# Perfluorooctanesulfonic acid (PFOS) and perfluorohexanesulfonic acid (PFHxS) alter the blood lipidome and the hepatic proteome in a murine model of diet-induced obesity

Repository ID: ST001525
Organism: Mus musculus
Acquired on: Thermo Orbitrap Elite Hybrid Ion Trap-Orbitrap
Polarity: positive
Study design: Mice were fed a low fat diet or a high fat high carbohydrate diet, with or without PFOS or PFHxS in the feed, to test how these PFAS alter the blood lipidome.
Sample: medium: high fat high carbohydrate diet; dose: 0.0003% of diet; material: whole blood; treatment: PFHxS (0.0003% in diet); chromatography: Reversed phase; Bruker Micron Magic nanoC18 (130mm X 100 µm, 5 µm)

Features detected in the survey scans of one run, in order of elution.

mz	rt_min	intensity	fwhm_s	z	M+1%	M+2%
355.404	42.49	1.7e3	24	-	-	-
354.191	42.51	5.4e3	7	2	38	-
355.456	42.51	2.1e3	17	-	-	-
355.347	42.51	2.1e3	45	-	-	-
354.766	42.51	1.4e3	20	-	-	-
559.380	42.53	3.0e3	41	-	-	-
354.779	42.53	2.6e3	16	-	-	-
354.725	42.53	2.3e3	12	-	-	-
355.384	42.53	2.0e3	70	-	-	-
354.788	42.53	2.0e3	37	-	-	-
449.121	42.53	1.5e3	23	-	-	-
355.550	42.53	1.4e3	26	-	-	-
355.484	42.55	3.4e3	30	-	-	-
355.576	42.55	3.4e3	8	-	-	-
354.608	42.55	2.9e3	56	-	-	-
471.328	42.55	2.7e3	17	-	-	-
354.618	42.55	2.6e3	17	-	-	-
354.570	42.55	2.5e3	13	-	-	-
355.370	42.55	2.3e3	17	-	-	-
427.304	42.55	2.3e3	26	-	-	-
355.537	42.55	2.3e3	46	-	-	-
355.410	42.55	2.3e3	29	1	30	-
354.588	42.55	2.2e3	14	-	-	-
355.560	42.55	1.7e3	12	-	-	-
697.362	42.55	1.7e3	5	-	-	-
564.125	42.55	1.6e3	46	-	-	-
355.689	42.55	1.3e3	8	-	-	-
355.605	42.55	1.2e3	20	-	-	-
1173.254	42.55	1.1e3	19	-	-	-
359.069	42.57	2.2e4	26	-	-	-
354.703	42.57	4.1e3	10	-	-	-
355.567	42.57	3.3e3	9	-	-	-
355.447	42.57	3.0e3	12	-	-	-
355.491	42.57	3.0e3	30	-	-	-
354.604	42.57	3.0e3	45	-	-	-
355.340	42.57	2.8e3	46	3	34	-
355.503	42.57	2.5e3	124	-	-	-
354.661	42.57	2.4e3	13	-	-	-
354.692	42.57	2.3e3	23	-	-	-
355.439	42.57	2.1e3	28	-	-	-
355.376	42.57	2.1e3	31	-	-	-
354.794	42.57	2.1e3	51	-	-	-
354.813	42.57	2.1e3	13	-	-	-
354.729	42.57	2.0e3	32	-	-	-
355.399	42.57	2.0e3	14	3	70	-
354.682	42.57	1.9e3	31	-	-	-
355.581	42.57	1.8e3	27	-	-	-
355.625	42.57	1.7e3	13	-	-	-
355.611	42.57	1.7e3	14	-	-	-
354.578	42.57	1.6e3	50	-	-	-
354.536	42.57	1.5e3	20	-	-	-
361.067	42.57	1.2e3	17	-	-	-
402.301	42.57	1.1e3	10	-	-	-
355.648	42.57	1.1e3	14	-	-	-
355.526	42.64	3.0e3	23	-	-	-
354.623	42.64	2.6e3	22	-	-	-
355.475	42.64	1.9e3	54	-	-	-
354.747	42.64	1.9e3	26	-	-	-
354.751	42.64	1.6e3	33	-	-	-
355.619	42.64	1.6e3	14	-	-	-
355.500	42.64	1.3e3	9	-	-	-
355.497	42.68	2.8e3	19	-	-	-
354.643	42.68	1.8e3	84	-	-	-
354.656	42.68	1.7e3	10	-	-	-
370.166	42.68	1.2e3	12	-	-	-
354.194	42.70	6.1e3	7	-	-	-
355.591	42.70	1.9e3	28	-	-	-
545.401	42.80	1.1e4	33	1	32	-
501.375	42.80	1.1e4	33	1	25	-
589.427	42.80	1.0e4	33	1	28	-
633.453	42.80	8.0e3	33	1	35	-
457.349	42.80	7.9e3	38	1	30	-
677.479	42.80	5.3e3	35	-	-	-
436.172	42.80	4.6e3	11	-	-	-
721.505	42.80	3.9e3	31	1	37	-
765.532	42.80	2.7e3	40	-	-	-
435.368	42.80	2.2e3	26	-	-	-
655.497	42.80	1.7e3	28	-	-	-
391.342	42.80	1.7e3	23	-	-	-
628.499	42.80	1.7e3	14	-	-	-
611.471	42.80	1.7e3	36	-	-	-
699.524	42.80	1.7e3	14	-	-	-
567.446	42.80	1.5e3	20	-	-	-
767.454	42.80	1.2e3	14	-	-	-
390.112	42.80	1.2e3	23	-	-	-
584.471	42.80	1.2e3	27	-	-	-
395.099	42.87	2.3e3	14	-	-	-
743.550	42.87	1.1e3	15	-	-	-
466.244	42.94	3.5e3	29	-	-	-
672.524	42.94	1.7e3	27	-	-	-
467.102	43.01	5.4e3	26	-	-	-
570.190	43.01	4.1e3	21	-	-	-
498.118	43.01	3.5e3	31	-	-	-
763.198	43.01	3.0e3	95	-	-	-
785.144	43.01	2.8e3	30	-	-	-
635.127	43.01	2.3e3	29	-	-	-
370.085	43.01	2.0e3	38	-	-	-
479.394	43.01	1.8e3	26	-	-	-
771.077	43.01	1.6e3	20	-	-	-
447.100	43.09	2.5e4	43	1	24	19
373.103	43.09	1.8e4	48	-	-	-
765.154	43.09	1.2e4	51	1	62	46
669.154	43.09	1.0e4	17	1	45	31
761.200	43.09	8.6e3	58	-	-	-
832.238	43.09	8.0e3	32	1	73	57
783.184	43.09	6.8e3	22	1	44	-
619.096	43.09	6.3e3	50	1	59	45
1221.344	43.09	5.7e3	26	-	-	-
776.230	43.09	5.3e3	58	-	-	-
365.113	43.09	4.5e3	17	-	-	-
638.144	43.09	4.4e3	33	-	-	-
679.154	43.09	4.2e3	29	1	47	35
545.114	43.09	3.9e3	24	1	48	-
693.141	43.09	3.5e3	26	-	-	-
704.191	43.09	3.1e3	29	1	57	-
582.102	43.09	2.8e3	109	-	-	-
906.257	43.09	2.4e3	32	-	-	-
980.276	43.09	2.4e3	92	1	55	-
1098.256	43.09	2.4e3	53	-	-	-
982.255	43.09	2.3e3	94	-	-	-
1081.259	43.09	2.3e3	72	-	-	-
678.483	43.09	2.3e3	38	-	-	-
444.104	43.09	2.1e3	50	-	-	-
984.254	43.09	2.1e3	28	-	-	-
1169.275	43.09	2.0e3	101	-	-	-
1299.317	43.09	2.0e3	60	-	-	-
684.006	43.09	1.9e3	40	-	-	-
402.988	43.09	1.8e3	28	-	-	-
432.367	43.09	1.8e3	17	-	-	-
787.108	43.09	1.8e3	17	-	-	-
536.164	43.09	1.8e3	58	-	-	-
728.162	43.09	1.7e3	21	-	-	-
641.633	43.09	1.7e3	21	-	-	-
543.153	43.09	1.6e3	34	-	-	-
1224.340	43.09	1.6e3	26	-	-	-
405.961	43.09	1.6e3	39	-	-	-
492.034	43.09	1.4e3	29	-	-	-
695.132	43.09	1.4e3	30	-	-	-
413.324	43.16	5.8e3	33	-	-	-
402.021	43.16	3.4e3	189	-	-	-
355.395	43.16	1.5e3	33	-	-	-
404.943	43.16	1.5e3	35	-	-	-
766.422	43.27	1.6e3	23	-	-	-
488.125	43.30	2.4e3	15	-	-	-
469.117	43.33	7.6e3	35	1	36	-
403.188	43.33	4.9e3	15	-	-	-
387.275	43.33	2.7e3	8	-	-	-
497.247	43.33	2.4e3	26	-	-	-
525.278	43.33	2.0e3	12	-	-	-
409.115	43.40	2.0e4	27	1	16	-
784.166	43.40	6.6e3	26	-	-	-
762.197	43.40	6.3e3	29	-	-	-
766.536	43.40	6.1e3	27	1	46	-
693.141	43.40	3.5e3	22	-	-	-
385.235	43.40	3.4e3	60	-	-	-
399.326	43.40	2.9e3	26	-	-	-
383.243	43.40	2.8e3	42	-	-	-
551.520	43.40	2.3e3	22	-	-	-
834.600	43.40	2.2e3	25	-	-	-
417.337	43.40	2.2e3	43	-	-	-
467.373	43.40	2.1e3	51	-	-	-
835.237	43.40	2.0e3	56	-	-	-
1296.362	43.40	1.8e3	82	-	-	-
381.315	43.40	1.6e3	23	-	-	-
369.122	43.47	3.4e4	22	1	20	-
369.352	43.47	3.1e4	22	1	26	-
758.567	43.47	2.4e4	22	1	44	-
734.567	43.47	2.3e4	22	1	45	10
782.567	43.47	1.9e4	22	1	47	-
810.599	43.47	1.8e4	22	1	51	14
746.604	43.47	1.1e4	22	1	38	-
595.582	43.47	9.4e3	17	1	41	-
466.244	43.47	8.0e3	15	-	-	-
786.599	43.47	8.0e3	22	1	46	-
387.293	43.47	7.2e3	16	-	-	-
366.373	43.47	7.2e3	22	1	31	-
1072.305	43.47	7.1e3	29	1	92	-
593.595	43.47	5.6e3	22	-	-	-
428.375	43.47	4.2e3	22	-	-	-
808.583	43.47	4.1e3	29	-	-	-
551.502	43.47	4.1e3	15	-	-	-
784.584	43.47	3.8e3	38	-	-	-
416.374	43.47	3.7e3	25	-	-	-
372.347	43.47	3.7e3	44	-	-	-
740.521	43.47	3.2e3	22	-	-	-
720.588	43.47	2.9e3	27	-	-	-
399.358	43.47	2.9e3	19	-	-	-
403.018	43.47	2.6e3	98	-	-	-
771.077	43.47	2.6e3	66	-	-	-
605.549	43.47	2.6e3	31	-	-	-
577.517	43.47	2.6e3	23	-	-	-
753.611	43.47	2.5e3	36	-	-	-
599.502	43.47	2.3e3	42	-	-	-
469.329	43.47	2.3e3	22	-	-	-
413.378	43.47	2.2e3	23	-	-	-
411.133	43.47	1.9e3	43	-	-	-
705.210	43.47	1.9e3	70	-	-	-
385.117	43.47	1.8e3	50	-	-	-
715.088	43.47	1.7e3	27	-	-	-
663.452	43.47	1.6e3	32	-	-	-
